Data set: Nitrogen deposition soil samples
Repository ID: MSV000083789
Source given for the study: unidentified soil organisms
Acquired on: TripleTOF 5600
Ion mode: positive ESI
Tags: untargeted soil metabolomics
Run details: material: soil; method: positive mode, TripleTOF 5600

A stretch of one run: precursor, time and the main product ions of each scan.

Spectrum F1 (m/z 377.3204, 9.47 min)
strong (>30%): 69.071 81.071 83.085 183.116 251.178 252.182 293.226
medium (5-30%): 157.103 211.148 225.164

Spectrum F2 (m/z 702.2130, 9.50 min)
strong (>30%): 385.331 666.601
medium (5-30%): 341.020 355.071 371.103 384.329 401.354 402.358 429.092 684.612

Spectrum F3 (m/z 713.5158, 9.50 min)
strong (>30%): 384.325 385.331 713.516
medium (5-30%): 355.300 356.302 402.356 600.446 666.598 695.592 695.619

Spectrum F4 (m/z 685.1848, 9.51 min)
strong (>30%): 386.340 667.614
medium (5-30%): 341.019 355.070 371.102 384.331 401.353 403.368 429.094
weak (<5%): 105.072

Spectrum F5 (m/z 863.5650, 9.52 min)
strong (>30%): 80.052 381.388 409.411 673.630 673.653 845.644 863.576
medium (5-30%): 100.114 709.625 827.605

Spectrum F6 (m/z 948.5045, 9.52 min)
strong (>30%): 460.332 542.258 705.323 948.500
medium (5-30%): 541.265 574.272 737.374 903.493 916.452 916.493

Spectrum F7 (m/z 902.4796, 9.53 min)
strong (>30%): 460.333 540.259 687.326 870.452 902.476
medium (5-30%): 219.177 443.304 572.284 719.353
weak (<5%): 120.081

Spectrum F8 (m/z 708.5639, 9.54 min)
strong (>30%): 578.443 691.523
medium (5-30%): 86.097 245.186 358.283 447.357 465.378 673.499 673.657 690.564

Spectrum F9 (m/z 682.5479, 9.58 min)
strong (>30%): 646.633
medium (5-30%): 365.360 381.383 382.385 435.357 664.643 665.522
weak (<5%): 364.360

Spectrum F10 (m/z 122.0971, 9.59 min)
strong (>30%): 79.056 106.067 122.098
medium (5-30%): 53.041 77.040 107.074 120.083
weak (<5%): 78.037 81.072 92.052

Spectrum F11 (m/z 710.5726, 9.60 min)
strong (>30%): 674.667 675.599 692.609
medium (5-30%): 231.167 381.380 657.546 665.661 665.690 674.611 692.686

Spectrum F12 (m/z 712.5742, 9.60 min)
strong (>30%): 415.365 694.595
medium (5-30%): 641.516 645.642 658.565 659.490 676.603 677.494 677.526 695.557

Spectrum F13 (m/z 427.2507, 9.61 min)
strong (>30%): 164.986 179.001 427.250
medium (5-30%): 109.101 194.995 247.062 261.079 329.146 409.348
weak (<5%): 69.071

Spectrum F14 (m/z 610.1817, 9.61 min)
strong (>30%): 281.051 355.070 395.365 413.378 610.183
medium (5-30%): 221.080 267.004 298.311 557.438 592.470

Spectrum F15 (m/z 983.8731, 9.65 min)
strong (>30%): 665.600 983.871
medium (5-30%): 384.327 401.351 683.624 947.844 965.872
weak (<5%): 355.296

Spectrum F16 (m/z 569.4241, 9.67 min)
strong (>30%): 397.335 551.485 551.528 569.426
medium (5-30%): 111.118 119.088 123.115 149.132 251.114 533.469

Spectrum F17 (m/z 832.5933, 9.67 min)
strong (>30%): 779.549 797.625 815.526 815.632
medium (5-30%): 161.132 173.135 193.124 401.350 665.592 797.511

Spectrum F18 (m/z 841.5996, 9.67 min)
strong (>30%): 415.357 427.356 841.604
medium (5-30%): 134.981 413.328 413.351 429.368 806.621
weak (<5%): 97.104 587.468

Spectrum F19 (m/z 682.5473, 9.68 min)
strong (>30%): 646.633
medium (5-30%): 364.359 381.386 382.387 449.377 664.642 665.525
weak (<5%): 365.365

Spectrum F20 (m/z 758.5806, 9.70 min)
strong (>30%): 663.583 699.611 722.500 723.547 740.579 740.602
medium (5-30%): 245.185 291.197 705.523 741.536

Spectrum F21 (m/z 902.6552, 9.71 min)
strong (>30%): 902.654
medium (5-30%): 97.103 125.096 143.106 157.122 267.196 299.223 427.308 441.330 885.639

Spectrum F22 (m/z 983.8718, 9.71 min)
strong (>30%): 665.600 965.869 983.882
medium (5-30%): 384.333 401.353 665.557 683.606 930.683 947.833

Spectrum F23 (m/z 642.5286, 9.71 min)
strong (>30%): 105.071 339.287 579.496 589.465 607.501 625.421 642.521
medium (5-30%): 385.299 589.496 607.473

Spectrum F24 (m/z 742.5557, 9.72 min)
strong (>30%): 724.575 742.562
medium (5-30%): 493.397 544.472 566.458 683.602 683.648 707.554 725.532 725.572

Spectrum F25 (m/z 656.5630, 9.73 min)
strong (>30%): 353.270 467.378 481.390 603.458 621.426 639.514
medium (5-30%): 109.101 163.143 275.204 297.234

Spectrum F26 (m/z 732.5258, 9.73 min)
strong (>30%): 325.310 384.327 401.346 534.488 552.492 665.602 665.636 701.613 715.528 732.524

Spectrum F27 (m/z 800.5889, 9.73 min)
strong (>30%): 401.360 461.317 461.336 665.594 701.622
medium (5-30%): 384.327 665.567 683.596 764.635 765.572

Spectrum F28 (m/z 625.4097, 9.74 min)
strong (>30%): 105.071 363.084 364.091 607.547
medium (5-30%): 363.063 365.094 409.342 589.534 589.564 607.476

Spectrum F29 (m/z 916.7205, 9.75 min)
strong (>30%): 737.624 795.621 799.621 805.557 813.630 831.654
medium (5-30%): 805.525 805.619 881.580 898.737

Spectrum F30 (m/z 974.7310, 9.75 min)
strong (>30%): 329.273 755.672 859.687 877.694 921.641 921.680 957.667 974.738
medium (5-30%): 903.656 916.716

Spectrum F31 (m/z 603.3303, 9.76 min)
strong (>30%): 339.123 343.120 585.330
medium (5-30%): 341.103 365.100 365.119 367.116 501.216 501.232 585.303

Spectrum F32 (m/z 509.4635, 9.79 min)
strong (>30%): 155.106 172.133 388.283 429.365
medium (5-30%): 105.034 109.100 163.081 306.268 376.293 411.354

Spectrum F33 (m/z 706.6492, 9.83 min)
strong (>30%): 395.327
medium (5-30%): 121.065 177.162 261.256 275.200 395.176 395.195 409.254 688.512 706.648

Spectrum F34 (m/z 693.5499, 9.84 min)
strong (>30%): 86.097 245.185 449.373 580.467 693.553
medium (5-30%): 199.180 227.175 421.380 467.382 665.561

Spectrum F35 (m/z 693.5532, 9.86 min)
strong (>30%): 86.098 245.187 449.371 580.468 693.549
medium (5-30%): 199.182 358.269 421.379 467.381 562.460

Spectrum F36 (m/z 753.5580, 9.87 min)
strong (>30%): 245.191 312.328 338.343 339.332 423.355 581.450 581.478 694.547
medium (5-30%): 666.541 666.570

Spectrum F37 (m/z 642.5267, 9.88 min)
strong (>30%): 313.268 467.371 507.402 589.493 607.496
medium (5-30%): 313.285 411.367 427.370 607.578 624.558

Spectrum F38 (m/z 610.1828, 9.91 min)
strong (>30%): 355.070 575.473 592.530 593.481 610.187
medium (5-30%): 221.086 281.049 334.245 424.369 592.461

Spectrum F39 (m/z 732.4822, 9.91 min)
strong (>30%): 80.050 119.087 384.321 401.354 552.493 653.444 665.599 701.617
medium (5-30%): 570.522 715.538

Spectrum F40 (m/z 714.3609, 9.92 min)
strong (>30%): 660.594 678.605 696.592 696.644 714.362
medium (5-30%): 147.079 163.075 177.089 669.608 679.570

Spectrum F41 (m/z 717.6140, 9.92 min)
strong (>30%): 384.325 665.596 681.595 701.611
medium (5-30%): 372.309 401.354 663.629 664.582 683.609 700.598

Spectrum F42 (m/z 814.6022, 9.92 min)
strong (>30%): 461.325 729.531
medium (5-30%): 319.217 443.308 663.597 711.508 717.534 747.533 747.562 779.624

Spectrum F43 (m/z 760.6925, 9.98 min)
strong (>30%): 384.327 401.354 665.598 701.612
medium (5-30%): 355.298 367.299 683.608 760.692
weak (<5%): 707.537

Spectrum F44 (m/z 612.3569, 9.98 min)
strong (>30%): 147.079 355.070 357.078 559.480 576.532 577.482 594.553 595.490
medium (5-30%): 163.076 266.997

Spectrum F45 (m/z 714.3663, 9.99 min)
strong (>30%): 386.339 678.600 678.627 679.570 696.630 714.373
medium (5-30%): 133.066 145.063 381.385 696.478

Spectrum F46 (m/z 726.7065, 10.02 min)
strong (>30%): 645.629 681.656
medium (5-30%): 381.387 546.486 663.648 681.631 690.599 691.572 708.598 709.581

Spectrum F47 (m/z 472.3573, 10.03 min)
strong (>30%): 393.317 431.326
medium (5-30%): 80.051 268.181

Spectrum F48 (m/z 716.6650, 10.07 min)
strong (>30%): 639.581 657.589
medium (5-30%): 358.312 375.337 384.326 401.352 681.599 716.656
weak (<5%): 663.578 680.623

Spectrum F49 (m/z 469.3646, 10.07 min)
strong (>30%): 469.359
weak (<5%): 85.101 98.986 109.107 121.105 147.065 189.015 329.179

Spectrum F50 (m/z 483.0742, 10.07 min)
strong (>30%): 81.073 93.074 109.101 191.173 429.450 483.073
medium (5-30%): 74.099

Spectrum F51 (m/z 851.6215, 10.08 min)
strong (>30%): 355.070 356.071 679.572
medium (5-30%): 195.036 266.999 281.053 341.020 357.066 371.101 372.104

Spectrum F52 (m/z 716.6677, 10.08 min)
strong (>30%): 639.582 657.591
medium (5-30%): 358.312 375.336 384.327 401.351 680.617

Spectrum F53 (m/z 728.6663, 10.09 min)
strong (>30%): 384.328 665.593 683.608
medium (5-30%): 358.306 401.349 429.372 639.582 647.643 692.596 728.660

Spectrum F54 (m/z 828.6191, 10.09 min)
strong (>30%): 461.328 828.619
medium (5-30%): 319.227 443.305 443.337 725.537 743.530 743.563 761.539 761.571

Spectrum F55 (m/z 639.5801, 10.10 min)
strong (>30%): 358.310 621.616
medium (5-30%): 105.071 356.371 357.378 375.331 382.385 383.390 384.327 401.352

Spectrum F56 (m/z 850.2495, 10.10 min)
strong (>30%): 355.070 371.103 429.089 445.117 850.246
medium (5-30%): 267.000 281.051 341.017 519.143 815.222

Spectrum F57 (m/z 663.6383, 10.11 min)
strong (>30%): 381.382 645.622
medium (5-30%): 100.112 358.310 364.356
weak (<5%): 384.324

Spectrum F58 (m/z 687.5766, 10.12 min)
strong (>30%): 387.349 404.376 579.524 597.526 627.461 669.625 687.569
medium (5-30%): 355.070 615.541 670.647

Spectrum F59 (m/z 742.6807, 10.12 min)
strong (>30%): 384.329 665.600 724.602
medium (5-30%): 401.352 647.640 683.611 683.639 706.591 724.531 725.578

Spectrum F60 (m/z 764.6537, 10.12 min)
strong (>30%): 135.120 395.376 401.355 728.607 729.513 747.367
medium (5-30%): 102.131 384.299 647.631 746.507

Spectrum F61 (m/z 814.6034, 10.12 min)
strong (>30%): 461.331 729.514 747.552 770.646
medium (5-30%): 319.216 483.345 665.595 743.525 747.521 764.577

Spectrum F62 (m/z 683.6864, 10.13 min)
strong (>30%): 384.326 401.351 665.597
medium (5-30%): 355.300 620.613 647.642 666.599

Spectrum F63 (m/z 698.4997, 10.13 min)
strong (>30%): 382.389 383.395 384.319 384.339 621.613 644.593 663.582 665.613 680.612 698.495

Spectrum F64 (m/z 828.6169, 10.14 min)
strong (>30%): 461.329 828.617
medium (5-30%): 743.542 761.560
weak (<5%): 265.181 331.231 389.297 443.311 479.335 761.537

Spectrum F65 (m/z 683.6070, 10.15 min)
strong (>30%): 384.327 401.352 665.599
medium (5-30%): 355.298 647.636 683.606
weak (<5%): 381.381 620.621

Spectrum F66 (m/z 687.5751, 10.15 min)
strong (>30%): 384.325 387.342 597.527 615.531 669.615
medium (5-30%): 321.243 647.663 651.581 665.595 669.483

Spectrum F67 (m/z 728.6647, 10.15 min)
strong (>30%): 384.328 401.354 665.597
medium (5-30%): 683.608 705.586 728.664

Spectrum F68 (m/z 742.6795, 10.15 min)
strong (>30%): 384.327 401.352 665.597
medium (5-30%): 367.301 647.633 683.603 683.642 689.555 724.594

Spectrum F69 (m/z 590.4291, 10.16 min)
strong (>30%): 201.117 573.290 590.427
medium (5-30%): 133.090 173.082 291.233 395.367 411.360 447.265 573.407

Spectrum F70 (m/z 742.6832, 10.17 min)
strong (>30%): 384.328 665.572 665.606
medium (5-30%): 401.351 655.472 683.587 683.612 683.657 724.548 724.654

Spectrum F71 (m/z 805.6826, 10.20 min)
strong (>30%): 397.348 409.348
medium (5-30%): 83.087 121.065 275.274 805.684
weak (<5%): 135.081 165.162 257.191

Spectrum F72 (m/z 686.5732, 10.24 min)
strong (>30%): 386.343 387.346 668.618
medium (5-30%): 384.327 385.331 401.359 403.370 404.372 609.486 669.641

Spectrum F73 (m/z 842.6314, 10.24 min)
strong (>30%): 461.326 680.617 775.555 842.626
medium (5-30%): 282.277 421.319 565.527 662.595 680.587 779.557

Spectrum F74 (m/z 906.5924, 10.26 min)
strong (>30%): 789.487 906.590
medium (5-30%): 481.316 623.404 623.432 821.523 839.530
weak (<5%): 431.281 605.421 771.493

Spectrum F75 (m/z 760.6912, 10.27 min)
strong (>30%): 384.324 665.592 701.620
medium (5-30%): 401.350 681.461 683.596 760.691

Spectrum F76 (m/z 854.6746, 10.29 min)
strong (>30%): 819.640
medium (5-30%): 165.093 372.323 531.477 641.540 656.610 677.510 747.569 801.604 818.671

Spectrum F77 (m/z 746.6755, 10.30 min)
strong (>30%): 384.325 401.352 665.594 701.621
medium (5-30%): 683.610
weak (<5%): 746.673

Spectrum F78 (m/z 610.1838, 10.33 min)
strong (>30%): 266.999 355.068 592.533 610.185
medium (5-30%): 221.082 281.048 400.976 411.354 575.469 592.565

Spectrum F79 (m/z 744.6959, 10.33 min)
strong (>30%): 403.362 546.495 564.514 667.609 726.526 726.557
medium (5-30%): 276.265 386.344 546.477 663.597

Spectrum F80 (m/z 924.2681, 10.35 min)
strong (>30%): 355.069 371.100 429.087 924.263
medium (5-30%): 121.066 266.999 281.052 341.019 411.354 445.123

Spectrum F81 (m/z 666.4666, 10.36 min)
strong (>30%): 648.644 666.471
medium (5-30%): 381.382 382.390 384.403 385.332 439.210 495.268 551.324 607.387

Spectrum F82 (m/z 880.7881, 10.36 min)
strong (>30%): 411.363 470.436
medium (5-30%): 121.065

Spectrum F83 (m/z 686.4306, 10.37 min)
strong (>30%): 668.611
medium (5-30%): 80.051 384.326 385.329 386.341 387.344 402.357 403.367 669.624 686.434

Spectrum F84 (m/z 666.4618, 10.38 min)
strong (>30%): 607.393 648.645 666.462
medium (5-30%): 381.389 382.389 383.399 384.403 439.204 495.266 551.324

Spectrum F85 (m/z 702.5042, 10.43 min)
strong (>30%): 384.326 386.341 401.352 667.610 685.621
medium (5-30%): 105.070 402.357 403.368 666.601 684.611

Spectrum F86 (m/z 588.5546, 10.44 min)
strong (>30%): 395.362 405.456 420.253 441.462 475.319 476.308 476.331 532.373
medium (5-30%): 250.245 419.264

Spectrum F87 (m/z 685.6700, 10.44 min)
strong (>30%): 384.326 386.341 401.353 403.368 667.610
medium (5-30%): 105.071 355.301 668.618
weak (<5%): 131.086 367.300

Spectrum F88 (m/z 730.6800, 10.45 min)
strong (>30%): 386.342 667.610 685.621
medium (5-30%): 384.327 401.351 403.368 668.632 707.604 730.680

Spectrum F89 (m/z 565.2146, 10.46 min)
strong (>30%): 46.068
medium (5-30%): 109.098

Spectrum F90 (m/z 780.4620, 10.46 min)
strong (>30%): 195.038 707.591 707.619
medium (5-30%): 116.970 134.979 520.496 591.550 645.614 707.659 780.461

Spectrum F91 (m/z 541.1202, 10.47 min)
strong (>30%): 541.121
medium (5-30%): 147.065 265.018 281.052 283.050 284.050 285.048 326.966 508.109
weak (<5%): 286.044

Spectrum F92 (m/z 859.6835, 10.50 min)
strong (>30%): 195.037 647.636 665.650 736.515
medium (5-30%): 381.386 383.401 665.688 723.600 736.552 736.608

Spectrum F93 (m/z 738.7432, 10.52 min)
strong (>30%): 647.646 665.652
medium (5-30%): 74.098 381.389 383.404 549.490 647.617
weak (<5%): 721.572

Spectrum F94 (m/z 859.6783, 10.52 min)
strong (>30%): 647.637 665.654
medium (5-30%): 195.036 381.385 383.399 738.573 859.674

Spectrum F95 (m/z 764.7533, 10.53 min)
strong (>30%): 647.641 665.656
medium (5-30%): 364.355 366.375 381.387 383.400
weak (<5%): 100.114 629.612

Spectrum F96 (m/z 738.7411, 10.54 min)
strong (>30%): 647.646 665.658
medium (5-30%): 74.098 381.390 383.389 383.407 647.612 665.616 721.590 738.750

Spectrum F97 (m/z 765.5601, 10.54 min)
strong (>30%): 648.650 666.660 707.603
medium (5-30%): 381.387 384.400 647.642 665.651 730.628 748.520 765.560

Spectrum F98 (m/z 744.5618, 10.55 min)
strong (>30%): 386.342 667.614 685.624
medium (5-30%): 311.259 384.328 401.353 403.371 547.474 744.565

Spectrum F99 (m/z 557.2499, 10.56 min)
strong (>30%): 557.244
weak (<5%): 539.502

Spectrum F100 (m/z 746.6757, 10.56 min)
strong (>30%): 384.329 401.353 665.597 701.622 723.598
medium (5-30%): 669.618 683.603 746.668
weak (<5%): 386.338 687.631

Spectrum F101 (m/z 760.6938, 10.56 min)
strong (>30%): 384.328 401.355 665.598 701.616
medium (5-30%): 683.600 760.694

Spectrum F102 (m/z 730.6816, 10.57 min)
strong (>30%): 667.612 685.622
medium (5-30%): 381.385 383.401 384.328 386.340 401.352 403.369 730.677
weak (<5%): 647.644

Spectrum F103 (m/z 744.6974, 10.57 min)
strong (>30%): 386.341 667.612 685.620
medium (5-30%): 283.230 311.258 384.327 401.356 403.368 547.469 744.701

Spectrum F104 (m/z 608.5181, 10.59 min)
strong (>30%): 276.235 318.278 360.326 563.457
medium (5-30%): 97.067 109.065 339.241 381.285 521.433 563.432

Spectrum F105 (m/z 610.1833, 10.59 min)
strong (>30%): 221.087 266.999 281.053 355.072 415.041 610.179
medium (5-30%): 276.232 308.293 400.976 565.470

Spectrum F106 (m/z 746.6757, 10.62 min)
strong (>30%): 384.323 665.596 701.614 723.602
medium (5-30%): 401.351 669.621 683.602

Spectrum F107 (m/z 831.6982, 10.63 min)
strong (>30%): 421.344 433.346 831.687

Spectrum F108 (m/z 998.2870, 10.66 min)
strong (>30%): 341.018 355.069 371.102 429.086 445.116 998.282
medium (5-30%): 281.052 503.104 963.264 981.865

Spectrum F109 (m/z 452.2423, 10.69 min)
strong (>30%): 80.051
medium (5-30%): 89.061 97.068 109.066 133.067 133.103 155.073 163.134
weak (<5%): 393.221

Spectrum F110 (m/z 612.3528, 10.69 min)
strong (>30%): 107.050 133.064 181.087 221.085 223.127 283.052 355.063 357.072 576.522 594.543

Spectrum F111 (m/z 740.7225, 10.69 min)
strong (>30%): 381.384 645.630 663.667 681.633 681.655
medium (5-30%): 364.350 560.479 645.603 647.648 663.627

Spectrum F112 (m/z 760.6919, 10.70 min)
strong (>30%): 384.326 401.354 665.597 701.620
medium (5-30%): 683.613 760.693
weak (<5%): 666.590

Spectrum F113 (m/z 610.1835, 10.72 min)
strong (>30%): 355.071 610.183
medium (5-30%): 73.049 147.066 221.082 266.996 281.051 326.972 400.975 592.563

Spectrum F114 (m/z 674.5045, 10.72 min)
strong (>30%): 639.582 674.510
medium (5-30%): 136.066 358.310 375.339 384.329 401.352 533.494 657.472 657.598

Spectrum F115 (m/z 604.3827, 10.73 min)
strong (>30%): 177.127 207.100 263.162 475.233 586.462 604.374
medium (5-30%): 87.044 163.074 334.247 531.312

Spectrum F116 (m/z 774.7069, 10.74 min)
strong (>30%): 74.099 549.502 665.604 693.643 697.640 701.612 701.633 711.544 774.702
medium (5-30%): 683.613

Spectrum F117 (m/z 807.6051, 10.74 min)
strong (>30%): 548.496 624.508 710.549
medium (5-30%): 122.099 276.265 548.510 710.588 739.554 750.503 790.607

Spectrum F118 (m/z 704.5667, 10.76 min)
strong (>30%): 669.624 687.626
medium (5-30%): 385.326 386.334 387.343 388.347 402.354 403.359 668.604 686.611
